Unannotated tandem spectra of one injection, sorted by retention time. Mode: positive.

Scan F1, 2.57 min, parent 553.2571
+++ (above 50% of base peak): 531.272 545.402 553.254. + (below 15%): 263.128 397.200 411.175.

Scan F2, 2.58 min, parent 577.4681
+++ (above 50% of base peak): 531.272 553.255. ++ (15-50%): 119.086 532.276 545.403. + (below 15%): 120.089 133.066 263.128 411.181.

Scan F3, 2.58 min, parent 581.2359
+++ (above 50% of base peak): 532.276 553.255 581.241. ++ (15-50%): 525.179 531.272 545.405 577.335 577.481. + (below 15%): 263.128 264.132 337.023 393.087 397.198 398.202 411.180 412.178 469.117 559.466.

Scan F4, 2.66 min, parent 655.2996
+++ (above 50% of base peak): 582.244 638.305. ++ (15-50%): 526.183 581.241 637.304. + (below 15%): 525.179.

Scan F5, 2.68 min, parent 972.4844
+++ (above 50% of base peak): 637.303. ++ (15-50%): 638.310 654.331 972.482. + (below 15%): 581.242 655.334.

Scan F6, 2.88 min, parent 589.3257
+++ (above 50% of base peak): 589.324. ++ (15-50%): 59.062. + (below 15%): 449.335.

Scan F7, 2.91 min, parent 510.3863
+++ (above 50% of base peak): 508.374 510.390. ++ (15-50%): 184.072 304.259. + (below 15%): 104.107 124.999 283.182.

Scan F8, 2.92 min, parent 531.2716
+++ (above 50% of base peak): 119.085 531.274. ++ (15-50%): 510.391. + (below 15%): 133.064 235.148 263.127 304.260 307.117 397.201 411.179 508.375.

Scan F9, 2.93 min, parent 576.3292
+++ (above 50% of base peak): 531.275. ++ (15-50%): 119.085 576.332. + (below 15%): 133.065 263.127 397.200 411.180 569.230.

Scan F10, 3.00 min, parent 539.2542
+++ (above 50% of base peak): 184.073 391.284 436.342 478.393. ++ (15-50%): 149.023 159.079 279.159 520.384 539.256. + (below 15%): 131.085 167.032 185.072 191.068 209.082 223.175 483.189 504.426 521.424.

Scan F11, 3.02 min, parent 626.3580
+++ (above 50% of base peak): 417.371 610.431. ++ (15-50%): 151.075 436.341 538.386 539.389 557.381 626.357. + (below 15%): 88.113 167.071 391.282 433.364 441.368 478.391 482.373 520.376 539.258 593.391 593.477 610.308.

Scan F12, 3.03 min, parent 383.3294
+++ (above 50% of base peak): 149.022 383.332. ++ (15-50%): 130.932. + (below 15%): 59.059.

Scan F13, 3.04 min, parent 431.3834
+++ (above 50% of base peak): 149.022 391.282. ++ (15-50%): 167.033 244.190 250.175 279.159 408.307 429.238 431.385. + (below 15%): 163.146 173.130 175.144 178.120 191.069 198.185 209.080 226.181 228.195 236.161 266.173 362.294 383.330.

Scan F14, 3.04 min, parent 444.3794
+++ (above 50% of base peak): 59.062. ++ (15-50%): 149.022 250.175 391.283 431.383 444.380. + (below 15%): 131.083 163.147 167.033 173.133 191.075 209.081 226.179 228.197 236.157 244.190 266.171 279.156 406.295 408.313 431.350.

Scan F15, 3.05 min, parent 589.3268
+++ (above 50% of base peak): 59.062 554.257. ++ (15-50%): 355.069 371.100 391.281 431.381 444.377 589.322. + (below 15%): 223.062 225.042 228.193 236.161 250.176 285.009 299.062 363.171 373.086 408.306 420.190 553.240 554.169 554.463.

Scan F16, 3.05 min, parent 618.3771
+++ (above 50% of base peak): 554.258 589.324. ++ (15-50%): 88.112 223.062 355.066 371.098 391.283 431.384 618.374. + (below 15%): 191.076 209.079 279.159 299.059 362.299 408.307 444.375 519.122 531.277 554.458.

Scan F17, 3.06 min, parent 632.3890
+++ (above 50% of base peak): 619.487. ++ (15-50%): 554.255 589.324. + (below 15%): 339.250 355.069 371.100 391.285 431.382 444.378 618.377 618.478 619.381.

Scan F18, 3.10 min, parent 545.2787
+++ (above 50% of base peak): 367.281. ++ (15-50%): 413.264 435.167 449.336 473.354. + (below 15%): 173.125 183.042 184.072 229.003 383.287 424.280 424.308 449.180 473.263 473.428 545.279.

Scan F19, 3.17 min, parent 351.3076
+++ (above 50% of base peak): 351.307. ++ (15-50%): 327.288 341.237. + (below 15%): 149.021 152.055 159.030 191.066 209.082 261.109 277.259 302.305 323.226 327.083.

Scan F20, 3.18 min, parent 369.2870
+++ (above 50% of base peak): 327.289. ++ (15-50%): 253.251 345.299 351.308 369.288. + (below 15%): 271.261 362.327.

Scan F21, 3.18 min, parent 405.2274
+++ (above 50% of base peak): 327.289. ++ (15-50%): 345.300 351.307 369.286. + (below 15%): 253.250 271.263 362.325 383.291.

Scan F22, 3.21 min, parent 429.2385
+++ (above 50% of base peak): 413.265. ++ (15-50%): 149.023. + (below 15%): 167.035 279.163 301.141 391.283.

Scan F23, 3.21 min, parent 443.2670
+++ (above 50% of base peak): 413.265. + (below 15%): 149.023 279.160 301.143 327.219 341.237 359.247 383.263 391.286 429.237 443.267.

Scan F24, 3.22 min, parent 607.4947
+++ (above 50% of base peak): 599.460 602.353. ++ (15-50%): 219.174 220.177 413.264 599.400. + (below 15%): 221.181 341.238 359.246 383.277 391.287 401.289 582.380 602.482 607.502.

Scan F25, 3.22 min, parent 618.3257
+++ (above 50% of base peak): 599.462 602.354 618.327. ++ (15-50%): 219.175 413.268 599.402. + (below 15%): 220.175 221.181 341.234 359.246 383.283 384.186 391.280 401.297 443.270 443.337 602.483 607.490.

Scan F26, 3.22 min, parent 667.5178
+++ (above 50% of base peak): 618.327 619.488. ++ (15-50%): 339.248 413.267 599.466 602.356 619.331 667.513. + (below 15%): 219.174 220.178 327.219 341.237 359.249 383.280 599.408 607.495 618.476.

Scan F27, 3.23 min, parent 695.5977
+++ (above 50% of base peak): 351.307 618.329 619.490. ++ (15-50%): 341.235 413.269 599.460 602.355 607.498 619.329 667.515 695.598. + (below 15%): 327.222 339.249 359.245 599.408 602.476 618.481.

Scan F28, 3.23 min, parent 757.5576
+++ (above 50% of base peak): 351.307 413.265. ++ (15-50%): 602.353 618.328 619.487 757.558. + (below 15%): 367.279 599.461 619.331 667.519 695.362 695.598.

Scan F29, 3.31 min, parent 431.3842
+++ (above 50% of base peak): 149.023 391.284 431.383. ++ (15-50%): 228.194 236.162 250.176 362.302 408.307. + (below 15%): 163.148 167.033 173.130 175.146 181.158 191.069 193.157 209.078 211.166 226.178 244.191 245.174 266.172 279.156.

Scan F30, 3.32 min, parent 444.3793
+++ (above 50% of base peak): 59.063 431.383 444.378. + (below 15%): 228.194 250.177 342.241 391.282 408.307.

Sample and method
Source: Homo sapiens
Material: plasma
Study: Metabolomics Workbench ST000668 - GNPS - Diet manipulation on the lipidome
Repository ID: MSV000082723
